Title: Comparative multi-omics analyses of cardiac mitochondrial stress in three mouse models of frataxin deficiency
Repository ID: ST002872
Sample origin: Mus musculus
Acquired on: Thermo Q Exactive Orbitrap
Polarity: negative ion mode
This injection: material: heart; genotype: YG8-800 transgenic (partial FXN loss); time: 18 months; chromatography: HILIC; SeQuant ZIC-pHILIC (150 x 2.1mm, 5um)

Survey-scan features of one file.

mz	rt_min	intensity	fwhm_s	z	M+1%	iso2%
164.994	12.96	2.4e4	23	-	-	-
341.025	12.96	2.3e4	9	-	-	-
96.960	12.98	9.3e4	31	-	-	-
241.060	12.98	9.0e4	23	-	-	-
150.001	12.98	3.9e4	17	-	-	-
161.009	12.98	2.9e4	24	-	-	-
289.033	13.00	1.7e5	13	-	-	-
432.856	13.00	4.9e4	33	-	-	-
274.872	13.00	3.7e4	15	-	-	-
177.047	13.00	2.3e4	19	-	-	-
387.010	13.02	8.3e4	12	-	-	-
236.903	13.02	6.5e4	18	-	-	-
534.803	13.02	5.2e4	33	-	-	-
394.846	13.02	4.4e4	14	-	-	-
352.890	13.02	4.0e4	22	-	-	-
356.579	13.02	3.9e4	13	-	-	-
632.781	13.02	3.5e4	22	-	-	-
185.118	13.02	3.0e4	14	-	-	-
250.003	13.02	2.7e4	8	-	-	-
504.011	13.02	2.4e4	32	-	-	-
197.895	13.04	1.9e5	27	-	-	-
458.853	13.04	3.0e4	22	-	-	-
428.856	13.04	2.8e4	41	-	-	-
163.025	13.06	1.5e5	33	-	-	-
242.991	13.06	1.1e5	10	-	-	-
532.841	13.06	1.1e5	23	-	-	-
172.025	13.06	8.9e4	17	-	-	-
314.019	13.06	8.0e4	19	-	-	-
240.018	13.06	7.5e4	13	-	-	-
330.879	13.06	3.4e4	26	-	-	-
130.999	13.06	3.3e4	12	-	-	-
179.056	13.06	2.3e4	24	-	-	-
127.040	13.09	8.3e4	452	-	-	-
171.030	13.09	7.4e4	13	-	-	-
194.906	13.09	3.3e4	17	-	-	-
728.794	13.09	2.8e4	24	-	-	-
652.800	13.09	2.4e4	10	-	-	-
198.918	13.11	8.6e4	39	-	-	-
210.008	13.11	7.8e4	10	-	-	-
414.858	13.11	6.3e4	22	-	-	-
425.081	13.11	5.2e4	12	-	-	-
630.818	13.11	4.7e4	24	-	-	-
436.827	13.11	3.4e4	34	-	-	-
166.018	13.11	2.9e4	19	-	-	-
187.987	13.11	2.6e4	26	-	-	-
255.913	13.11	2.3e4	10	-	-	-
336.887	13.13	1.1e5	17	-	-	-
298.931	13.13	4.8e4	15	-	-	-
456.846	13.13	3.0e4	13	-	-	-
434.864	13.15	1.4e5	18	-	-	-
272.947	13.15	5.1e4	24	-	-	-
454.838	13.15	4.6e4	17	-	-	-
182.009	13.17	3.1e4	38	-	-	-
356.862	13.17	2.8e4	10	-	-	-
169.050	13.19	2.9e4	19	-	-	-
554.823	13.19	2.7e4	13	-	-	-
148.040	13.19	2.6e4	26	-	-	-
241.012	13.21	1.6e5	11	-	-	-
342.558	13.21	8.6e4	10	-	-	-
330.060	13.21	2.4e4	6	-	-	-
238.977	13.23	2.4e5	14	-	-	-
686.122	13.23	1.1e5	13	1	30	-
237.980	13.23	6.4e4	14	-	-	-
470.908	13.23	4.7e4	8	-	-	-
133.388	13.23	3.4e4	11	-	-	-
408.976	13.23	2.8e4	8	-	-	-
72.009	13.23	2.6e4	14	-	-	-
168.066	13.23	2.5e4	8	-	-	-
331.947	13.23	2.4e4	8	-	-	-
350.950	13.26	1.6e5	10	-	-	-
372.932	13.26	7.7e4	10	-	-	-
266.968	13.26	7.5e4	20	-	-	-
115.007	13.26	6.8e4	8	-	-	-
154.051	13.26	6.4e4	318	-	-	-
352.926	13.26	4.5e4	6	-	-	-
132.642	13.26	4.2e4	11	-	-	-
142.014	13.26	3.8e4	14	-	-	-
131.054	13.26	3.3e4	146	-	-	-
290.981	13.28	2.9e5	10	-	-	-
122.025	13.28	2.8e5	148	-	-	-
133.006	13.28	2.3e5	15	-	-	-
289.018	13.28	2.1e5	10	-	-	-
132.997	13.28	1.7e5	5	-	-	-
133.004	13.28	1.7e5	10	-	-	-
72.993	13.28	1.7e5	16	-	-	-
232.939	13.28	1.3e5	13	-	-	-
117.056	13.28	9.7e4	322	-	-	-
141.019	13.28	8.1e4	8	-	-	-
267.036	13.28	8.1e4	10	-	-	-
127.003	13.28	7.8e4	9	-	-	-
179.035	13.28	6.8e4	61	-	-	-
154.996	13.28	5.6e4	10	-	-	-
250.145	13.28	5.3e4	11	-	-	-
144.045	13.28	5.2e4	49	-	-	-
150.001	13.28	4.3e4	20	-	-	-
167.002	13.28	3.8e4	17	-	-	-
119.025	13.28	3.2e4	24	-	-	-
135.021	13.30	1.1e5	13	-	-	-
215.017	13.30	5.2e4	10	-	-	-
351.037	13.30	4.7e4	16	-	-	-
579.986	13.30	4.7e4	13	-	-	-
161.006	13.30	4.7e4	11	-	-	-
155.035	13.30	4.4e4	162	-	-	-
139.040	13.30	4.0e4	80	-	-	-
464.946	13.30	3.9e4	6	-	-	-
513.002	13.30	3.0e4	8	-	-	-
125.900	13.30	2.8e4	16	-	-	-
133.055	13.32	2.8e5	11	-	-	-
133.022	13.32	2.3e5	10	-	-	-
460.028	13.32	2.2e5	13	-	-	-
133.024	13.32	1.2e5	14	-	-	-
349.022	13.32	1.1e5	15	-	-	-
133.001	13.32	8.9e4	14	-	-	-
133.028	13.32	6.8e4	9	-	-	-
268.916	13.32	5.2e4	11	-	-	-
348.025	13.32	3.7e4	8	-	-	-
596.917	13.32	3.2e4	8	-	-	-
158.127	13.32	3.0e4	125	-	-	-
117.039	13.32	2.8e4	37	-	-	-
118.041	13.32	2.7e4	15	-	-	-
134.036	13.32	2.6e4	39	-	-	-
476.958	13.34	1.9e5	19	-	-	-
303.012	13.34	1.1e5	13	-	-	-
574.935	13.34	9.7e4	15	-	-	-
415.026	13.34	5.4e4	10	-	-	-
558.004	13.34	4.6e4	10	-	-	-
150.056	13.34	4.1e4	311	-	-	-
194.997	13.34	3.8e4	11	-	-	-
177.092	13.34	2.7e4	64	-	-	-
401.029	13.36	9.9e4	13	-	-	-
127.003	13.36	7.0e4	8	-	-	-
482.009	13.36	6.4e4	11	-	-	-
234.158	13.36	2.3e4	15	-	-	-
115.040	13.38	2.9e5	6	-	-	-
316.954	13.38	6.0e4	25	-	-	-
170.082	13.38	4.3e4	285	-	-	-
138.056	13.38	3.8e4	173	-	-	-
742.039	13.38	3.6e4	9	-	-	-
213.067	13.38	2.9e4	47	-	-	-
172.025	13.38	2.8e4	17	-	-	-
840.015	13.38	2.6e4	6	-	-	-
105.038	13.38	2.4e4	11	-	-	-
622.080	13.40	2.5e5	10	1	19	-
259.011	13.40	1.2e5	10	-	-	-
164.035	13.40	5.8e4	389	-	-	-
720.057	13.40	3.4e4	6	-	-	-
138.031	13.40	2.7e4	11	-	-	-
379.985	13.40	2.5e4	9	-	-	-
163.051	13.40	2.4e4	26	-	-	-
148.015	13.40	2.4e4	29	-	-	-
552.953	13.40	2.4e4	9	-	-	-
429.020	13.42	1.9e5	11	-	-	-
639.011	13.42	1.3e5	11	-	-	-
617.029	13.42	1.0e5	10	-	-	-
779.082	13.42	9.7e4	8	-	-	-
535.037	13.42	8.0e4	13	-	-	-
801.063	13.42	7.0e4	9	-	-	-
236.988	13.42	5.8e4	30	-	-	-
736.988	13.42	5.7e4	11	-	-	-
431.036	13.42	4.6e4	10	-	-	-
644.063	13.42	3.6e4	5	-	-	-
899.040	13.42	3.6e4	8	-	-	-
882.109	13.42	3.3e4	8	-	-	-
193.035	13.42	2.8e4	14	-	-	-
527.038	13.42	2.7e4	8	-	-	-
358.948	13.44	3.1e5	11	1	13	-
78.959	13.44	2.4e5	14	-	-	-
541.034	13.44	1.2e5	10	-	-	-
199.001	13.44	1.2e5	13	-	-	-
182.997	13.44	1.0e5	11	-	-	-
212.980	13.44	9.3e4	10	-	-	-
536.069	13.44	7.5e4	10	-	-	-
166.975	13.44	5.1e4	13	-	-	-
825.078	13.44	4.9e4	9	-	-	-
686.051	13.44	4.5e4	11	-	-	-
517.036	13.44	4.2e4	8	-	-	-
469.061	13.44	4.1e4	9	-	-	-
384.034	13.44	3.6e4	15	-	-	-
606.086	13.44	3.0e4	9	-	-	-
89.007	13.44	2.9e4	283	-	-	-
456.925	13.44	2.5e4	5	-	-	-
429.051	13.44	2.5e4	80	-	-	-
454.976	13.46	2.6e5	15	1	7	-
341.025	13.46	1.7e5	13	-	-	-
281.004	13.46	5.1e4	10	-	-	-
451.049	13.46	4.7e4	11	-	-	-
415.005	13.46	4.7e4	9	-	-	-
472.063	13.46	4.6e4	13	-	-	-
314.019	13.46	4.6e4	35	-	-	-
498.940	13.46	4.3e4	16	-	-	-
150.001	13.46	4.2e4	6	-	-	-
437.034	13.46	3.9e4	9	-	-	-
399.010	13.46	3.3e4	11	-	-	-
398.956	13.46	3.2e4	11	-	-	-
685.007	13.46	3.0e4	13	-	-	-
231.014	13.46	2.9e4	5	-	-	-
218.031	13.46	2.6e4	57	-	-	-
587.030	13.46	2.3e4	11	-	-	-
467.044	13.49	2.8e5	10	1	11	-
378.981	13.49	2.2e5	15	-	-	-
